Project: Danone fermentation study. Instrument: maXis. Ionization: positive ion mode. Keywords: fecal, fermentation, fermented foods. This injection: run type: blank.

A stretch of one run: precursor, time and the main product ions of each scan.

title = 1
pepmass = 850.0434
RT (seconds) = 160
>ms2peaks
mz 236.9624 abund 5;
mz 317.9416 abund 4;
mz 337.1035 abund 9;
mz 338.1088 abund 4;
mz 471.9654 abund 4;
mz 523.9545 abund 4;
mz 543.9565 abund 4;
mz 564.0000 abund 5;
mz 675.9718 abund 9;
mz 695.0012 abund 4;
mz 718.5170 abund 4;
mz 808.0006 abund 100;
mz 808.9886 abund 13;
mz 850.0484 abund 43
//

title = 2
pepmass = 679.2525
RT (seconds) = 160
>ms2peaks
mz 105.0408 abund 3;
mz 274.8823 abund 3;
mz 291.9570 abund 4;
mz 336.6610 abund 3;
mz 337.1043 abund 51;
mz 338.1004 abund 9;
mz 339.1158 abund 5;
mz 365.1371 abund 100;
mz 366.1358 abund 21;
mz 367.1408 abund 7;
mz 429.8607 abund 4;
mz 493.0151 abund 3;
mz 527.1979 abund 3;
mz 627.9627 abund 3
//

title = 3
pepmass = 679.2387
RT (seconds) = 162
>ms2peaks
mz 285.0607 abund 4;
mz 326.9055 abund 3;
mz 337.1039 abund 43;
mz 338.1120 abund 7;
mz 355.0840 abund 2;
mz 365.0437 abund 3;
mz 365.1371 abund 100;
mz 366.1405 abund 20;
mz 367.1496 abund 4;
mz 420.7571 abund 3;
mz 473.7178 abund 3;
mz 501.4208 abund 3;
mz 539.4454 abund 3;
mz 597.9525 abund 6
//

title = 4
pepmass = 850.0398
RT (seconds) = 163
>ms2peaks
mz 234.8647 abund 3;
mz 243.9417 abund 4;
mz 245.9288 abund 6;
mz 359.9514 abund 8;
mz 539.5859 abund 4;
mz 655.9642 abund 5;
mz 675.9849 abund 8;
mz 676.9940 abund 4;
mz 693.9984 abund 8;
mz 750.4339 abund 4;
mz 808.0009 abund 100;
mz 809.0084 abund 19;
mz 810.9945 abund 4;
mz 850.0504 abund 30
//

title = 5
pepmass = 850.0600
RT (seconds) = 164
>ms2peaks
mz 245.9321 abund 5;
mz 337.1006 abund 4;
mz 435.5078 abund 4;
mz 439.9953 abund 4;
mz 515.7527 abund 4;
mz 561.9575 abund 4;
mz 563.7397 abund 5;
mz 592.1331 abund 4;
mz 675.9938 abund 10;
mz 694.0001 abund 4;
mz 807.8370 abund 7;
mz 807.9129 abund 6;
mz 807.9988 abund 100;
mz 809.0095 abund 15
//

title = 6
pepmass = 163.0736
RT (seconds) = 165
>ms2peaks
mz 81.0685 abund 6;
mz 84.9620 abund 5;
mz 105.0327 abund 66;
mz 116.0530 abund 11;
mz 116.9650 abund 9;
mz 117.9453 abund 5;
mz 119.9770 abund 6;
mz 137.0578 abund 10;
mz 139.9809 abund 10;
mz 141.0356 abund 6;
mz 145.1162 abund 5;
mz 147.9576 abund 4;
mz 151.0154 abund 7;
mz 163.0759 abund 100
//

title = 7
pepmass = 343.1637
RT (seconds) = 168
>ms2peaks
mz 77.0388 abund 6;
mz 105.0334 abund 40;
mz 106.0394 abund 3;
mz 149.0623 abund 5;
mz 163.0757 abund 100;
mz 164.0751 abund 25;
mz 165.0817 abund 7;
mz 170.8981 abund 3;
mz 201.0086 abund 4;
mz 215.0172 abund 3;
mz 267.0597 abund 4;
mz 276.9226 abund 3;
mz 293.0807 abund 6;
mz 329.0107 abund 5
//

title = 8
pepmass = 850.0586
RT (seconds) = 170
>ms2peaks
mz 243.9404 abund 4;
mz 245.9328 abund 8;
mz 339.9345 abund 4;
mz 432.9403 abund 4;
mz 543.9619 abund 6;
mz 563.9717 abund 8;
mz 635.9773 abund 7;
mz 659.6054 abund 4;
mz 664.0344 abund 4;
mz 675.9850 abund 5;
mz 676.9744 abund 4;
mz 729.0213 abund 4;
mz 808.0027 abund 100;
mz 809.0015 abund 22
//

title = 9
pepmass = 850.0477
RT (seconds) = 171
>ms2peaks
mz 237.9672 abund 4;
mz 245.9416 abund 7;
mz 256.9638 abund 4;
mz 299.9286 abund 4;
mz 319.9292 abund 5;
mz 340.9238 abund 4;
mz 451.9640 abund 5;
mz 635.9665 abund 6;
mz 675.8746 abund 5;
mz 675.9737 abund 14;
mz 808.0002 abund 100;
mz 809.0020 abund 21;
mz 810.0142 abund 7;
mz 850.0466 abund 22
//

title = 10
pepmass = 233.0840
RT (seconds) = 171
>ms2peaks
mz 105.0336 abund 38;
mz 161.0106 abund 7;
mz 162.9798 abund 6;
mz 176.0359 abund 9;
mz 187.0200 abund 6;
mz 191.0211 abund 8;
mz 201.1176 abund 9;
mz 214.1319 abund 10;
mz 215.0228 abund 14;
mz 218.0759 abund 18;
mz 225.0649 abund 13;
mz 229.9207 abund 9;
mz 229.9890 abund 8;
mz 233.0821 abund 100
//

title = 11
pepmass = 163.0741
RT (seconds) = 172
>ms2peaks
mz 105.0320 abund 29;
mz 106.0358 abund 5;
mz 118.9457 abund 9;
mz 128.0417 abund 7;
mz 131.9748 abund 8;
mz 132.9686 abund 9;
mz 136.9493 abund 6;
mz 144.9908 abund 14;
mz 145.1061 abund 5;
mz 149.0644 abund 7;
mz 159.0662 abund 9;
mz 160.0707 abund 9;
mz 163.0755 abund 100
//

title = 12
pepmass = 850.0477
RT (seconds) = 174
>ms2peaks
mz 236.9579 abund 6;
mz 245.9353 abund 11;
mz 248.9161 abund 6;
mz 337.1025 abund 8;
mz 543.9525 abund 7;
mz 563.9870 abund 10;
mz 653.5566 abund 7;
mz 655.9653 abund 7;
mz 666.6785 abund 6;
mz 675.9901 abund 29;
mz 807.8347 abund 7;
mz 808.0010 abund 100;
mz 809.0003 abund 23;
mz 850.0480 abund 33
//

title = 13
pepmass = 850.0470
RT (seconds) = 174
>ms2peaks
mz 319.9312 abund 4;
mz 365.1360 abund 5;
mz 411.9182 abund 3;
mz 482.0065 abund 3;
mz 574.9896 abund 5;
mz 653.6769 abund 4;
mz 676.0033 abund 7;
mz 676.9927 abund 4;
mz 785.1742 abund 3;
mz 807.9133 abund 5;
mz 808.0002 abund 100;
mz 809.0104 abund 18;
mz 809.9984 abund 6;
mz 850.0441 abund 27
//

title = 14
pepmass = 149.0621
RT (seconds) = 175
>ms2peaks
mz 77.0376 abund 1;
mz 105.0325 abund 28;
mz 106.0335 abund 1;
mz 131.9718 abund 2;
mz 132.0015 abund 1;
mz 139.0362 abund 2;
mz 139.1520 abund 2;
mz 149.0597 abund 100
//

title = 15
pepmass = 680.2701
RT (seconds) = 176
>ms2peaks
mz 233.0317 abund 3;
mz 322.8888 abund 3;
mz 337.1026 abund 67;
mz 338.1004 abund 8;
mz 339.1160 abund 9;
mz 365.1356 abund 100;
mz 366.1398 abund 20;
mz 367.1457 abund 6;
mz 368.1520 abund 7;
mz 369.1994 abund 3;
mz 375.0587 abund 4;
mz 458.8820 abund 4;
mz 510.9111 abund 3;
mz 557.5932 abund 4
//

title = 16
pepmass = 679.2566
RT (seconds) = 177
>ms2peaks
mz 133.0855 abund 3;
mz 328.8412 abund 3;
mz 337.1055 abund 60;
mz 338.1074 abund 11;
mz 365.0611 abund 3;
mz 365.1349 abund 100;
mz 366.1337 abund 19;
mz 367.1371 abund 4;
mz 399.1178 abund 3;
mz 405.7251 abund 3;
mz 482.4970 abund 2;
mz 483.0258 abund 3;
mz 554.8213 abund 2;
mz 603.1176 abund 2
//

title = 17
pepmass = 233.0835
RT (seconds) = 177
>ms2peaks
mz 159.0357 abund 45;
mz 160.9916 abund 31;
mz 161.0811 abund 65;
mz 174.2157 abund 52;
mz 180.0111 abund 48;
mz 189.0514 abund 48;
mz 191.0246 abund 31;
mz 207.0387 abund 34;
mz 207.0560 abund 49;
mz 209.0637 abund 100;
mz 210.9875 abund 37;
mz 215.0216 abund 80;
mz 218.0693 abund 35;
mz 219.0655 abund 40
//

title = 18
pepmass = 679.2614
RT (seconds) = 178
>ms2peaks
mz 205.0917 abund 2;
mz 240.1379 abund 2;
mz 298.9133 abund 2;
mz 321.3208 abund 3;
mz 337.1035 abund 50;
mz 338.1068 abund 5;
mz 338.1577 abund 3;
mz 365.1357 abund 100;
mz 365.7447 abund 2;
mz 366.1375 abund 17;
mz 367.1537 abund 2;
mz 458.1989 abund 2;
mz 650.0522 abund 2;
mz 667.0348 abund 3
//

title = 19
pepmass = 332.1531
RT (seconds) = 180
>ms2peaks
mz 84.0435 abund 2;
mz 105.0330 abund 11;
mz 145.0517 abund 2;
mz 149.0138 abund 2;
mz 149.0597 abund 100;
mz 150.0607 abund 19;
mz 160.9941 abund 2;
mz 215.0139 abund 2;
mz 227.2079 abund 2;
mz 242.0335 abund 3;
mz 248.9854 abund 2;
mz 302.0315 abund 2;
mz 310.2193 abund 2;
mz 330.2150 abund 2
//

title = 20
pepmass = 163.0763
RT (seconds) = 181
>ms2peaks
mz 105.0335 abund 70;
mz 106.0381 abund 7;
mz 124.0756 abund 9;
mz 131.0515 abund 8;
mz 160.0703 abund 6;
mz 160.9994 abund 7;
mz 163.0767 abund 100
//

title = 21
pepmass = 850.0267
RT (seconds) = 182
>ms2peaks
mz 175.0098 abund 5;
mz 245.9260 abund 5;
mz 248.9126 abund 4;
mz 359.9384 abund 7;
mz 543.9552 abund 6;
mz 563.9608 abund 9;
mz 624.0350 abund 4;
mz 655.9748 abund 4;
mz 675.9783 abund 14;
mz 728.4885 abund 4;
mz 807.9101 abund 8;
mz 807.9990 abund 100;
mz 809.0010 abund 34;
mz 811.0345 abund 4
//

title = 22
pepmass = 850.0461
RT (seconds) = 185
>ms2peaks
mz 175.9881 abund 6;
mz 230.9345 abund 5;
mz 337.1049 abund 6;
mz 455.9961 abund 5;
mz 523.9758 abund 5;
mz 583.9902 abund 5;
mz 588.3926 abund 4;
mz 621.3751 abund 4;
mz 675.9706 abund 8;
mz 684.9739 abund 7;
mz 808.0003 abund 100;
mz 809.0161 abund 16;
mz 810.0109 abund 8;
mz 850.0515 abund 35
//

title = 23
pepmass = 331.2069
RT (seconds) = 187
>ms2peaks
mz 105.0338 abund 8;
mz 106.0296 abund 2;
mz 149.0598 abund 100;
mz 150.0637 abund 10;
mz 166.0608 abund 2;
mz 168.9923 abund 1;
mz 209.0184 abund 2;
mz 235.0908 abund 2;
mz 282.9373 abund 2;
mz 285.9900 abund 2;
mz 299.0186 abund 1;
mz 329.0344 abund 1;
mz 329.1902 abund 6;
mz 331.2081 abund 38
//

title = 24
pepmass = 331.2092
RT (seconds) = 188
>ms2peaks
mz 85.9786 abund 3;
mz 89.0600 abund 2;
mz 95.0848 abund 2;
mz 105.0336 abund 4;
mz 149.0268 abund 2;
mz 149.0589 abund 100;
mz 150.0624 abund 7;
mz 262.1432 abund 2;
mz 293.0734 abund 2;
mz 295.0724 abund 2;
mz 307.0176 abund 2;
mz 315.1231 abund 3;
mz 329.1933 abund 6;
mz 331.2069 abund 80
//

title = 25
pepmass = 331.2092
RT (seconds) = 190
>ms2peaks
mz 105.0349 abund 11;
mz 147.0330 abund 1;
mz 149.0598 abund 100;
mz 150.0641 abund 11;
mz 165.0624 abund 2;
mz 174.0892 abund 1;
mz 227.1435 abund 2;
mz 233.0870 abund 2;
mz 259.0924 abund 2;
mz 267.0220 abund 1;
mz 298.0673 abund 2;
mz 329.1910 abund 5;
mz 329.2365 abund 1;
mz 331.2080 abund 56
//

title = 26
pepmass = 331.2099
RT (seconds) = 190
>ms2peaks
mz 105.0355 abund 6;
mz 121.0193 abund 1;
mz 125.1625 abund 2;
mz 143.0920 abund 1;
mz 148.9250 abund 2;
mz 149.0589 abund 100;
mz 150.0628 abund 7;
mz 175.0949 abund 1;
mz 265.0708 abund 1;
mz 306.8095 abund 2;
mz 315.1262 abund 2;
mz 327.0460 abund 2;
mz 329.1996 abund 4;
mz 331.2073 abund 68
//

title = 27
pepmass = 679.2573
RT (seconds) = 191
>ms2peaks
mz 87.0449 abund 4;
mz 246.9389 abund 3;
mz 252.8962 abund 3;
mz 255.0638 abund 3;
mz 264.9316 abund 3;
mz 328.9762 abund 3;
mz 337.1057 abund 62;
mz 338.1115 abund 21;
mz 360.9453 abund 3;
mz 365.1370 abund 100;
mz 366.1372 abund 28;
mz 367.1412 abund 7;
mz 533.0120 abund 4;
mz 676.2755 abund 4
//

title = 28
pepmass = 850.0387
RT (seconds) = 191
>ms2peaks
mz 216.9655 abund 3;
mz 248.9161 abund 7;
mz 328.0524 abund 3;
mz 392.9811 abund 3;
mz 488.7612 abund 3;
mz 543.9659 abund 5;
mz 675.9862 abund 8;
mz 676.9772 abund 4;
mz 695.9933 abund 5;
mz 807.9272 abund 8;
mz 808.0031 abund 100;
mz 809.0090 abund 8;
mz 809.9790 abund 3;
mz 850.0436 abund 14
//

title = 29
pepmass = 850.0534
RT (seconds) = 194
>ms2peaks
mz 252.9767 abund 4;
mz 337.0959 abund 4;
mz 359.9511 abund 4;
mz 431.9363 abund 4;
mz 523.9521 abund 4;
mz 543.9527 abund 6;
mz 563.9620 abund 4;
mz 675.9791 abund 9;
mz 807.8749 abund 6;
mz 808.0014 abund 100;
mz 808.7014 abund 4;
mz 809.0113 abund 12;
mz 810.0031 abund 5;
mz 850.0413 abund 18
//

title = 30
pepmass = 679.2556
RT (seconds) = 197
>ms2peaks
mz 174.0685 abund 3;
mz 250.9304 abund 3;
mz 267.0617 abund 3;
mz 337.1035 abund 52;
mz 338.1041 abund 5;
mz 339.1159 abund 3;
mz 365.1344 abund 100;
mz 366.1398 abund 21;
mz 367.1539 abund 3;
mz 399.0181 abund 3;
mz 417.0887 abund 3;
mz 433.4295 abund 3;
mz 445.8981 abund 3;
mz 602.9949 abund 4
//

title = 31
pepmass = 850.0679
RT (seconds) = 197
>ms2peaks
mz 241.9580 abund 4;
mz 245.9405 abund 5;
mz 299.9328 abund 6;
mz 320.9187 abund 5;
mz 331.3013 abund 5;
mz 431.9502 abund 4;
mz 518.9080 abund 4;
mz 615.8954 abund 4;
mz 617.8343 abund 4;
mz 675.9613 abund 8;
mz 807.9243 abund 6;
mz 808.0043 abund 100;
mz 808.8098 abund 4;
mz 808.9995 abund 22
//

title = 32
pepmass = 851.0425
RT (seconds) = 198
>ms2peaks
mz 212.9195 abund 5;
mz 227.9262 abund 5;
mz 245.9424 abund 6;
mz 317.9484 abund 5;
mz 319.9318 abund 4;
mz 348.9792 abund 6;
mz 655.9857 abund 4;
mz 675.9883 abund 10;
mz 807.8720 abund 5;
mz 808.0043 abund 100;
mz 808.8392 abund 5;
mz 809.0007 abund 20;
mz 848.7742 abund 4;
mz 851.0473 abund 9
//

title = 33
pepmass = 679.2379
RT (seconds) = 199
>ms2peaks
mz 321.2123 abund 3;
mz 337.0554 abund 4;
mz 337.1064 abund 76;
mz 339.1082 abund 3;
mz 365.1352 abund 100;
mz 366.1367 abund 24;
mz 367.1519 abund 3;
mz 377.4343 abund 3;
mz 392.9630 abund 4;
mz 560.4530 abund 3;
mz 581.9216 abund 3;
mz 598.9281 abund 3;
mz 611.0446 abund 4;
mz 613.5413 abund 3
//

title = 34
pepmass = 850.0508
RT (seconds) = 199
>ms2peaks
mz 100.1015 abund 5;
mz 245.9344 abund 6;
mz 288.9433 abund 5;
mz 319.9301 abund 5;
mz 401.9635 abund 4;
mz 471.3903 abund 6;
mz 543.9718 abund 7;
mz 665.4372 abund 4;
mz 675.9912 abund 18;
mz 799.8534 abund 5;
mz 807.8682 abund 5;
mz 808.0028 abund 100;
mz 808.9890 abund 20;
mz 850.0518 abund 25
//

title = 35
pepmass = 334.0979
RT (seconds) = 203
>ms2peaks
mz 105.0335 abund 13;
mz 140.1619 abund 2;
mz 149.0585 abund 100;
mz 150.0647 abund 10;
mz 151.0606 abund 3;
mz 201.2564 abund 2;
mz 203.0383 abund 3;
mz 255.0706 abund 3;
mz 269.9266 abund 3;
mz 275.9866 abund 2;
mz 299.8986 abund 3;
mz 307.1784 abund 5;
mz 332.2079 abund 2;
mz 334.1025 abund 10
//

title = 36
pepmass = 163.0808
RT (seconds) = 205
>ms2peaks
mz 105.0351 abund 90;
mz 111.0284 abund 19;
mz 117.9706 abund 24;
mz 137.0533 abund 34;
mz 139.9823 abund 22;
mz 140.0574 abund 54;
mz 145.0628 abund 100
//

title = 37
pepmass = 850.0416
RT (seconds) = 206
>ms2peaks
mz 231.9554 abund 4;
mz 245.9372 abund 4;
mz 299.9280 abund 9;
mz 319.9344 abund 5;
mz 337.0929 abund 4;
mz 434.0780 abund 4;
mz 518.9001 abund 4;
mz 583.9712 abund 4;
mz 655.9782 abund 8;
mz 675.9781 abund 18;
mz 788.0483 abund 4;
mz 807.8491 abund 4;
mz 807.9987 abund 100;
mz 809.0017 abund 9
//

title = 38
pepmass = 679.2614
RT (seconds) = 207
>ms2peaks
mz 246.9904 abund 2;
mz 328.9866 abund 3;
mz 337.1046 abund 62;
mz 338.1103 abund 10;
mz 365.0417 abund 3;
mz 365.1363 abund 100;
mz 366.1401 abund 24;
mz 367.1434 abund 2;
mz 422.9826 abund 2;
mz 488.5220 abund 3;
mz 494.9052 abund 2;
mz 637.5375 abund 5;
mz 650.8764 abund 2;
mz 671.3687 abund 3
//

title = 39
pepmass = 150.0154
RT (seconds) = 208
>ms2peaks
mz 77.0401 abund 24;
mz 105.0338 abund 100;
mz 108.0561 abund 16;
mz 122.0335 abund 26;
mz 132.0017 abund 23;
mz 132.9990 abund 16
//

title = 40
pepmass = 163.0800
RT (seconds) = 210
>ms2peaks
mz 85.0667 abund 19;
mz 94.9896 abund 23;
mz 105.0330 abund 100;
mz 106.0371 abund 20;
mz 106.8470 abund 14;
mz 134.9726 abund 19;
mz 137.0537 abund 31
//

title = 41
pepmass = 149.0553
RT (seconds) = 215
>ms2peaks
mz 95.0492 abund 2;
mz 105.0348 abund 21;
mz 106.0359 abund 2;
mz 106.9033 abund 2;
mz 123.0795 abund 1;
mz 149.0593 abund 100
//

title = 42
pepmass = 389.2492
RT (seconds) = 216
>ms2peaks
mz 78.0567 abund 4;
mz 105.0316 abund 3;
mz 149.0237 abund 8;
mz 215.0256 abund 4;
mz 241.0005 abund 4;
mz 274.8485 abund 4;
mz 277.2151 abund 3;
mz 316.0864 abund 5;
mz 319.0243 abund 5;
mz 321.7964 abund 5;
mz 343.1903 abund 5;
mz 387.1957 abund 4;
mz 387.2351 abund 13;
mz 389.2527 abund 100
//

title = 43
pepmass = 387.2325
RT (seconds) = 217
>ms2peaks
mz 117.0313 abund 28;
mz 117.9613 abund 22;
mz 118.9614 abund 20;
mz 160.9423 abund 25;
mz 171.0364 abund 27;
mz 178.0472 abund 17;
mz 202.1118 abund 20;
mz 214.9795 abund 27;
mz 263.0546 abund 17;
mz 281.8952 abund 19;
mz 292.9803 abund 20;
mz 305.0048 abund 27;
mz 356.0331 abund 22;
mz 387.2352 abund 100
//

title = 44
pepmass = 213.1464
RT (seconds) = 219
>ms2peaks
mz 84.9592 abund 9;
mz 97.9900 abund 9;
mz 105.0346 abund 13;
mz 106.0387 abund 10;
mz 125.9828 abund 8;
mz 149.0643 abund 14;
mz 161.0739 abund 11;
mz 189.0069 abund 8;
mz 191.0822 abund 10;
mz 194.0346 abund 10;
mz 195.1042 abund 10;
mz 200.0431 abund 8;
mz 201.9267 abund 12;
mz 213.1450 abund 100
//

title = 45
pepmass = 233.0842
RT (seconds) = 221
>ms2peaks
mz 105.0331 abund 100;
mz 108.0432 abund 27;
mz 149.0077 abund 25;
mz 159.0838 abund 22;
mz 177.9746 abund 23;
mz 189.0293 abund 31;
mz 189.0924 abund 26;
mz 190.0993 abund 25;
mz 197.0060 abund 34;
mz 198.1294 abund 45;
mz 201.0006 abund 23;
mz 211.0531 abund 30;
mz 215.0254 abund 67;
mz 218.0696 abund 34
//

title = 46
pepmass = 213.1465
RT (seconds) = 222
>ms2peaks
mz 81.0683 abund 7;
mz 125.9828 abund 13;
mz 126.0551 abund 9;
mz 131.9270 abund 6;
mz 140.1033 abund 8;
mz 141.0986 abund 8;
mz 143.9948 abund 19;
mz 147.9886 abund 8;
mz 182.0880 abund 9;
mz 183.0226 abund 8;
mz 188.9676 abund 5;
mz 202.0378 abund 5;
mz 209.9728 abund 11;
mz 213.1478 abund 100
//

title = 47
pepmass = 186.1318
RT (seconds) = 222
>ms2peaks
mz 89.0361 abund 14;
mz 93.0356 abund 10;
mz 111.0476 abund 11;
mz 117.9784 abund 13;
mz 117.9928 abund 12;
mz 127.0922 abund 25;
mz 127.9688 abund 13;
mz 145.1038 abund 22;
mz 163.0114 abund 9;
mz 163.1157 abund 100;
mz 164.1184 abund 11;
mz 181.1263 abund 56;
mz 182.1112 abund 10;
mz 186.1301 abund 17
//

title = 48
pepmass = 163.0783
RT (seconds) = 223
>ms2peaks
mz 75.0272 abund 7;
mz 105.0333 abund 36;
mz 109.1011 abund 8;
mz 114.9473 abund 4;
mz 127.0942 abund 4;
mz 128.0524 abund 8;
mz 138.9712 abund 5;
mz 145.0991 abund 6;
mz 148.0553 abund 8;
mz 149.0721 abund 9;
mz 163.0744 abund 100
//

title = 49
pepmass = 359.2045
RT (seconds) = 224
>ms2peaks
mz 77.9341 abund 6;
mz 105.0158 abund 5;
mz 105.0342 abund 27;
mz 117.9956 abund 5;
mz 136.9265 abund 5;
mz 143.0734 abund 5;
mz 149.0602 abund 5;
mz 163.0758 abund 100;
mz 164.0744 abund 11;
mz 212.0014 abund 5;
mz 226.9191 abund 5;
mz 313.6915 abund 7;
mz 329.1440 abund 5;
mz 359.2063 abund 56
//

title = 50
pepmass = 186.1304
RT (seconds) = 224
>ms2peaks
mz 83.0833 abund 5;
mz 118.9415 abund 6;
mz 125.0627 abund 5;
mz 127.0068 abund 4;
mz 127.0951 abund 12;
mz 140.9810 abund 4;
mz 145.0321 abund 4;
mz 145.0992 abund 10;
mz 150.1100 abund 5;
mz 163.1150 abund 100;
mz 164.1168 abund 4;
mz 181.0843 abund 4;
mz 181.1255 abund 29;
mz 186.1312 abund 24
//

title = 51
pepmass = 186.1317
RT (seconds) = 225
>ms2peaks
mz 89.0415 abund 9;
mz 93.0194 abund 7;
mz 93.0361 abund 11;
mz 122.0709 abund 9;
mz 127.0821 abund 7;
mz 136.9543 abund 7;
mz 145.1025 abund 20;
mz 163.1165 abund 100;
mz 176.0190 abund 7;
mz 181.0628 abund 7;
mz 181.1247 abund 46;
mz 182.1267 abund 9;
mz 183.1277 abund 6;
mz 186.1323 abund 17
//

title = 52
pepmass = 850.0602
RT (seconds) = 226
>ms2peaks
mz 179.0112 abund 5;
mz 245.9345 abund 6;
mz 246.9202 abund 5;
mz 359.9644 abund 5;
mz 360.9541 abund 5;
mz 471.9614 abund 7;
mz 523.9675 abund 5;
mz 594.0278 abund 5;
mz 675.9866 abund 10;
mz 676.0295 abund 4;
mz 693.9865 abund 5;
mz 807.8469 abund 4;
mz 807.9958 abund 100;
mz 809.0063 abund 14
//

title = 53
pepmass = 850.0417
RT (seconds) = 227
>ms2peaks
mz 185.9619 abund 4;
mz 248.9217 abund 5;
mz 299.9261 abund 6;
mz 543.9669 abund 4;
mz 563.9698 abund 4;
mz 635.9569 abund 3;
mz 656.9816 abund 4;
mz 675.9795 abund 7;
mz 695.9706 abund 4;
mz 807.8531 abund 4;
mz 808.0013 abund 100;
mz 808.9610 abund 7;
mz 809.0058 abund 11;
mz 850.0526 abund 20
//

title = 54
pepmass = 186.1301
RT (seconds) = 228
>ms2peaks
mz 84.9604 abund 10;
mz 93.0370 abund 9;
mz 101.9502 abund 6;
mz 117.9796 abund 10;
mz 125.9859 abund 7;
mz 145.1070 abund 26;
mz 159.9703 abund 6;
mz 161.9723 abund 6;
mz 163.1150 abund 100;
mz 167.0302 abund 7;
mz 167.1408 abund 7;
mz 181.1271 abund 42;
mz 182.0177 abund 7;
mz 182.1334 abund 9
//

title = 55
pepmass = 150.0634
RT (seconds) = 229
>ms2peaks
mz 95.0473 abund 17;
mz 105.0324 abund 100;
mz 106.0375 abund 18;
mz 109.0194 abund 14;
mz 116.0499 abund 15;
mz 122.0356 abund 14;
mz 128.0266 abund 32;
mz 148.0382 abund 25;
mz 150.0634 abund 86
//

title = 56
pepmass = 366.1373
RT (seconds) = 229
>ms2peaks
mz 83.0849 abund 5;
mz 102.0866 abund 4;
mz 156.0363 abund 4;
mz 217.0468 abund 4;
mz 219.9972 abund 4;
mz 238.9296 abund 5;
mz 243.0970 abund 6;
mz 252.1695 abund 6;
mz 255.0901 abund 6;
mz 303.6760 abund 4;
mz 319.0888 abund 4;
mz 341.0225 abund 5;
mz 347.1919 abund 4;
mz 366.1384 abund 100
//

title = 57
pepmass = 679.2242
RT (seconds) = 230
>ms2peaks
mz 188.2407 abund 2;
mz 225.0344 abund 3;
mz 324.1399 abund 3;
mz 337.1044 abund 74;
mz 338.1079 abund 13;
mz 339.1080 abund 4;
mz 359.2504 abund 2;
mz 359.7923 abund 2;
mz 364.1658 abund 2;
mz 365.1353 abund 100;
mz 366.1393 abund 28;
mz 367.1438 abund 6;
mz 454.0087 abund 2;
mz 562.8779 abund 2
//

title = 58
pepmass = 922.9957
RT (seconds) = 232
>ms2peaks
mz 245.9358 abund 12;
mz 247.9309 abund 43;
mz 250.9136 abund 14;
mz 319.9322 abund 16;
mz 321.9300 abund 26;
mz 433.9394 abund 16;
mz 453.9489 abund 13;
mz 545.9547 abund 15;
mz 565.9634 abund 34;
mz 657.9739 abund 16;
mz 677.9783 abund 71;
mz 678.9751 abund 14;
mz 789.9884 abund 100;
mz 790.9943 abund 25
//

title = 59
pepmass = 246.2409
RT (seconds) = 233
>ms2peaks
mz 86.9617 abund 5;
mz 88.0764 abund 6;
mz 105.0336 abund 6;
mz 167.0177 abund 6;
mz 168.9619 abund 6;
mz 174.8975 abund 4;
mz 187.0304 abund 8;
mz 195.0681 abund 6;
mz 211.0662 abund 11;
mz 229.1402 abund 4;
mz 246.2421 abund 100
//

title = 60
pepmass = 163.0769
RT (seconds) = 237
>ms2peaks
mz 86.9779 abund 13;
mz 95.0457 abund 10;
mz 105.0341 abund 76;
mz 107.0516 abund 77;
mz 108.9423 abund 14;
mz 135.0477 abund 19;
mz 135.0843 abund 33;
mz 137.0089 abund 18;
mz 139.0021 abund 17;
mz 139.9821 abund 32;
mz 150.8751 abund 14;
mz 163.0741 abund 100
//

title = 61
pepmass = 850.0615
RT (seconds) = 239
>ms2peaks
mz 175.9930 abund 7;
mz 247.9321 abund 10;
mz 397.9995 abund 7;
mz 411.9639 abund 6;
mz 451.9652 abund 6;
mz 452.9296 abund 6;
mz 543.9656 abund 7;
mz 563.9719 abund 13;
mz 601.0940 abund 6;
mz 675.9772 abund 14;
mz 695.9892 abund 6;
mz 807.9990 abund 100;
mz 808.1437 abund 7;
mz 809.0054 abund 35
//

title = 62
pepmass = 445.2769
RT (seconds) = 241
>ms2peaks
mz 105.0348 abund 8;
mz 137.0652 abund 11;
mz 179.0006 abund 10;
mz 190.9703 abund 8;
mz 197.0066 abund 8;
mz 261.2186 abund 12;
mz 271.0776 abund 10;
mz 279.1234 abund 7;
mz 289.0226 abund 8;
mz 346.9943 abund 7;
mz 399.2800 abund 9;
mz 407.0204 abund 9;
mz 425.9881 abund 10;
mz 445.2773 abund 100
//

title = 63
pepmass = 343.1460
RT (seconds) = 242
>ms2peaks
mz 83.0068 abund 5;
mz 105.0098 abund 4;
mz 105.0331 abund 39;
mz 122.9898 abund 4;
mz 149.0601 abund 7;
mz 158.9168 abund 3;
mz 163.0507 abund 6;
mz 163.0734 abund 100;
mz 164.0091 abund 4;
mz 164.0814 abund 19;
mz 238.9990 abund 4;
mz 243.0729 abund 4;
mz 244.0131 abund 4;
mz 323.1859 abund 4
//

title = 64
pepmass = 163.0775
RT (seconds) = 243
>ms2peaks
mz 95.0504 abund 6;
mz 103.0744 abund 14;
mz 105.0336 abund 49;
mz 106.0368 abund 11;
mz 107.0532 abund 7;
mz 114.9548 abund 7;
mz 117.9817 abund 5;
mz 118.9199 abund 5;
mz 122.0227 abund 8;
mz 135.0772 abund 7;
mz 140.0334 abund 6;
mz 158.9954 abund 7;
mz 163.0752 abund 100
//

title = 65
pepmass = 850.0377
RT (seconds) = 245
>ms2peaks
mz 215.9699 abund 5;
mz 245.9400 abund 5;
mz 248.9167 abund 10;
mz 524.9755 abund 5;
mz 543.9572 abund 9;
mz 561.9753 abund 5;
mz 655.9686 abund 5;
mz 675.9817 abund 10;
mz 676.8819 abund 7;
mz 738.9465 abund 6;
mz 779.0815 abund 5;
mz 808.0024 abund 100;
mz 809.0114 abund 32;
mz 850.0384 abund 28
//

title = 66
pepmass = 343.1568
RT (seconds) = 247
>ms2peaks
mz 77.0395 abund 3;
mz 105.0326 abund 20;
mz 135.1129 abund 3;
mz 142.9460 abund 3;
mz 149.0575 abund 6;
mz 163.0330 abund 3;
mz 163.0751 abund 100;
mz 164.0798 abund 13;
mz 180.0002 abund 3;
mz 218.9785 abund 3;
mz 265.0043 abund 3;
mz 275.9581 abund 3;
mz 276.9674 abund 3;
mz 282.0363 abund 3
//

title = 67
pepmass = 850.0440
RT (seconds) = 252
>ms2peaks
mz 182.9699 abund 4;
mz 227.9222 abund 6;
mz 243.9418 abund 4;
mz 299.9286 abund 4;
mz 344.0436 abund 3;
mz 352.2344 abund 3;
mz 543.9657 abund 8;
mz 675.9629 abund 7;
mz 676.1032 abund 4;
mz 719.5622 abund 5;
mz 807.9984 abund 100;
mz 809.0010 abund 17;
mz 810.0106 abund 7;
mz 850.0375 abund 38
//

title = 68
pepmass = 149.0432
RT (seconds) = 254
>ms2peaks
mz 105.0331 abund 100;
mz 116.0036 abund 17
//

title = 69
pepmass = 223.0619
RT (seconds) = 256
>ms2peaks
mz 101.9384 abund 43;
mz 106.0329 abund 42;
mz 162.9974 abund 34;
mz 172.9508 abund 28;
mz 172.9950 abund 43;
mz 190.0252 abund 24;
mz 190.9618 abund 30;
mz 200.9757 abund 76;
mz 204.1315 abund 32;
mz 207.0320 abund 46;
mz 208.0344 abund 66;
mz 209.0114 abund 81;
mz 215.0258 abund 35;
mz 223.0630 abund 100
//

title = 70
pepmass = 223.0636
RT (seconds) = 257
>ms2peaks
mz 97.9685 abund 6;
mz 105.0336 abund 12;
mz 149.0038 abund 9;
mz 153.9861 abund 9;
mz 165.0524 abund 8;
mz 182.9584 abund 7;
mz 182.9883 abund 11;
mz 189.1277 abund 8;
mz 190.9706 abund 15;
mz 209.0114 abund 20;
mz 210.0123 abund 7;
mz 213.1878 abund 11;
mz 216.9697 abund 20;
mz 223.0615 abund 100
//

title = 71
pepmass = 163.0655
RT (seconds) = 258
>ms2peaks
mz 90.9750 abund 9;
mz 105.0321 abund 100;
mz 128.0236 abund 11;
mz 131.0020 abund 8;
mz 141.0609 abund 18;
mz 149.0722 abund 13;
mz 150.0633 abund 14;
mz 151.0692 abund 12
//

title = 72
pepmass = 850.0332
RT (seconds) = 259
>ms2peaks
mz 185.9496 abund 8;
mz 234.9648 abund 6;
mz 245.9371 abund 7;
mz 337.0946 abund 6;
mz 431.9423 abund 8;
mz 471.9713 abund 5;
mz 563.9738 abund 6;
mz 655.9798 abund 6;
mz 675.9850 abund 6;
mz 695.9796 abund 6;
mz 711.4077 abund 5;
mz 807.8829 abund 5;
mz 807.9976 abund 100;
mz 809.0009 abund 21
//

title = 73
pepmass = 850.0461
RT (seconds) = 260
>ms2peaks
mz 155.9827 abund 4;
mz 210.9189 abund 5;
mz 219.0760 abund 4;
mz 245.9371 abund 7;
mz 268.9250 abund 4;
mz 326.8905 abund 4;
mz 432.9434 abund 5;
mz 656.9533 abund 5;
mz 675.9802 abund 11;
mz 807.9982 abund 100;
mz 808.9963 abund 14;
mz 809.0828 abund 4;
mz 818.7119 abund 4;
mz 850.0469 abund 27
//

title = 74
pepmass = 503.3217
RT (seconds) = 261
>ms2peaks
mz 180.0042 abund 10;
mz 191.1037 abund 10;
mz 206.9293 abund 10;
mz 290.2295 abund 14;
mz 371.9564 abund 10;
mz 371.9966 abund 9;
mz 397.0615 abund 10;
mz 405.0311 abund 10;
mz 408.9510 abund 9;
mz 466.0378 abund 10;
mz 479.0876 abund 12;
mz 480.9863 abund 10;
mz 481.1641 abund 10;
mz 503.3222 abund 100
//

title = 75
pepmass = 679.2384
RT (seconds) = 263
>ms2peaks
mz 238.2482 abund 7;
mz 243.0866 abund 3;
mz 247.0918 abund 3;
mz 337.1037 abund 32;
mz 338.1053 abund 15;
mz 365.1365 abund 100;
mz 366.1373 abund 16;
mz 366.2178 abund 3;
mz 482.8327 abund 4;
mz 525.0221 abund 3;
mz 582.0676 abund 3;
mz 622.8527 abund 3;
mz 632.8687 abund 3;
mz 638.8553 abund 3
//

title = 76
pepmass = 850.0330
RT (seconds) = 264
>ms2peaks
mz 138.8743 abund 6;
mz 299.9193 abund 6;
mz 338.0982 abund 6;
mz 357.0018 abund 6;
mz 543.9584 abund 9;
mz 598.6619 abund 6;
mz 675.9871 abund 12;
mz 780.1903 abund 6;
mz 786.5125 abund 6;
mz 787.9819 abund 5;
mz 808.0015 abund 100;
mz 808.9934 abund 15;
mz 810.0115 abund 6;
mz 850.0406 abund 21
//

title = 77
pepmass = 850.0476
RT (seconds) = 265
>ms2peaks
mz 136.0743 abund 4;
mz 246.9140 abund 5;
mz 337.1077 abund 5;
mz 429.2755 abund 4;
mz 531.0026 abund 4;
mz 554.0574 abund 5;
mz 563.9454 abund 4;
mz 675.9771 abund 7;
mz 676.0189 abund 5;
mz 791.3366 abund 4;
mz 807.9230 abund 5;
mz 807.9996 abund 100;
mz 808.9869 abund 11;
mz 850.0502 abund 25
//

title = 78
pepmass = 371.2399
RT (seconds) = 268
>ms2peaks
mz 149.0622 abund 7;
mz 157.0241 abund 7;
mz 195.0441 abund 10;
mz 208.9156 abund 6;
mz 245.8901 abund 6;
mz 251.1722 abund 6;
mz 267.9684 abund 7;
mz 285.2574 abund 6;
mz 325.2611 abund 8;
mz 331.0281 abund 7;
mz 336.9175 abund 7;
mz 340.2971 abund 6;
mz 356.3944 abund 5;
mz 371.2418 abund 100
//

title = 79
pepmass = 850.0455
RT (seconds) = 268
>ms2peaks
mz 183.9534 abund 5;
mz 246.9179 abund 5;
mz 411.9412 abund 6;
mz 430.9714 abund 5;
mz 471.9648 abund 5;
mz 541.9767 abund 5;
mz 543.9584 abund 5;
mz 563.9901 abund 6;
mz 675.9766 abund 13;
mz 807.8333 abund 5;
mz 807.9330 abund 5;
mz 807.9987 abund 100;
mz 808.9912 abund 26;
mz 850.0471 abund 38
//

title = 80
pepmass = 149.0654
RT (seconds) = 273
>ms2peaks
mz 105.0333 abund 100;
mz 137.0433 abund 18
//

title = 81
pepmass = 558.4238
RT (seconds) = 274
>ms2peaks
mz 173.1217 abund 26;
mz 224.9387 abund 25;
mz 291.2217 abund 31;
mz 308.8800 abund 24;
mz 310.2225 abund 25;
mz 311.1166 abund 29;
mz 355.0186 abund 28;
mz 385.9295 abund 34;
mz 399.0837 abund 28;
mz 450.9186 abund 31;
mz 462.8123 abund 25;
mz 499.1542 abund 35;
mz 541.3940 abund 37;
mz 558.4265 abund 100
//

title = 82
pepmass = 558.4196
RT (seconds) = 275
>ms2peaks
mz 134.9701 abund 24;
mz 175.1356 abund 50;
mz 233.1824 abund 24;
mz 244.8947 abund 21;
mz 306.9399 abund 21;
mz 337.1058 abund 79;
mz 368.2822 abund 25;
mz 441.0297 abund 22;
mz 503.5631 abund 25;
mz 541.0912 abund 24;
mz 541.4001 abund 78;
mz 542.4008 abund 40;
mz 543.3802 abund 21;
mz 558.4155 abund 100
//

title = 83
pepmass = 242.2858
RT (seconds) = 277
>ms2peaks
mz 85.0993 abund 12;
mz 95.0710 abund 8;
mz 105.0358 abund 10;
mz 137.0962 abund 5;
mz 154.9389 abund 9;
mz 159.0319 abund 10;
mz 163.0693 abund 7;
mz 178.9283 abund 7;
mz 197.0065 abund 8;
mz 219.0188 abund 10;
mz 226.8681 abund 6;
mz 231.0990 abund 6;
mz 242.2821 abund 100
//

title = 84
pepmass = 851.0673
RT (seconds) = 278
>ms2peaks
mz 157.1476 abund 6;
mz 165.0974 abund 4;
mz 168.9889 abund 4;
mz 175.9900 abund 6;
mz 185.9449 abund 5;
mz 234.9579 abund 5;
mz 391.0954 abund 5;
mz 563.9199 abund 4;
mz 675.9858 abund 7;
mz 694.0045 abund 7;
mz 742.7949 abund 9;
mz 807.9984 abund 100;
mz 808.9918 abund 19;
mz 827.9232 abund 5
//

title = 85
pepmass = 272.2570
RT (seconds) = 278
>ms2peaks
mz 88.0759 abund 49;
mz 100.0543 abund 72;
mz 105.0315 abund 45;
mz 122.0282 abund 66;
mz 136.1180 abund 38;
mz 190.9684 abund 60;
mz 204.9266 abund 42;
mz 238.9873 abund 38;
mz 250.9521 abund 60;
mz 254.2433 abund 100;
mz 255.2466 abund 58;
mz 256.2570 abund 43;
mz 266.9013 abund 66;
mz 268.0729 abund 47
//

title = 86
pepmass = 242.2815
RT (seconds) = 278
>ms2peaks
mz 81.0699 abund 8;
mz 85.1044 abund 8;
mz 105.0314 abund 13;
mz 108.0826 abund 10;
mz 189.0370 abund 11;
mz 197.9383 abund 8;
mz 209.1192 abund 12;
mz 217.0757 abund 7;
mz 224.1606 abund 13;
mz 227.2012 abund 7;
mz 230.0819 abund 10;
mz 232.0618 abund 14;
mz 233.0444 abund 9;
mz 242.2845 abund 100
//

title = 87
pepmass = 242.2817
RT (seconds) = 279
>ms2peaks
mz 105.0366 abund 7;
mz 109.0671 abund 15;
mz 142.9400 abund 5;
mz 160.9901 abund 8;
mz 179.9291 abund 5;
mz 190.9338 abund 11;
mz 209.0581 abund 11;
mz 209.1258 abund 12;
mz 212.9849 abund 6;
mz 232.9308 abund 7;
mz 242.2834 abund 100
//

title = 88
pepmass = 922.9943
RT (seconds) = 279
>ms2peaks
mz 247.9326 abund 34;
mz 250.9129 abund 12;
mz 319.9344 abund 15;
mz 321.9297 abund 35;
mz 431.9490 abund 10;
mz 433.9427 abund 12;
mz 453.9462 abund 17;
mz 545.9549 abund 9;
mz 565.9632 abund 35;
mz 657.9722 abund 11;
mz 677.9772 abund 77;
mz 678.9818 abund 9;
mz 789.9888 abund 100;
mz 790.9921 abund 15
//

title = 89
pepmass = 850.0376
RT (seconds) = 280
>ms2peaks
mz 166.0888 abund 6;
mz 234.9634 abund 6;
mz 245.9342 abund 12;
mz 247.9237 abund 5;
mz 329.9962 abund 5;
mz 337.0984 abund 5;
mz 523.9534 abund 5;
mz 543.9611 abund 9;
mz 546.9795 abund 6;
mz 675.9716 abund 14;
mz 790.9698 abund 6;
mz 807.9979 abund 100;
mz 808.9997 abund 30;
mz 850.0432 abund 30
//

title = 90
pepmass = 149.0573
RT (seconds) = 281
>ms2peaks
mz 77.0401 abund 6;
mz 95.0509 abund 2;
mz 104.0138 abund 2;
mz 105.0338 abund 24;
mz 106.9208 abund 3;
mz 149.0600 abund 100
//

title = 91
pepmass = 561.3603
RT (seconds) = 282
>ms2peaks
mz 149.0618 abund 17;
mz 399.0748 abund 8;
mz 406.8552 abund 8;
mz 453.0166 abund 8;
mz 462.0051 abund 10;
mz 474.0250 abund 9;
mz 489.4408 abund 10;
mz 500.8187 abund 9;
mz 506.0103 abund 8;
mz 518.9766 abund 9;
mz 525.5207 abund 9;
mz 541.3919 abund 9;
mz 548.7134 abund 9;
mz 561.3623 abund 100
//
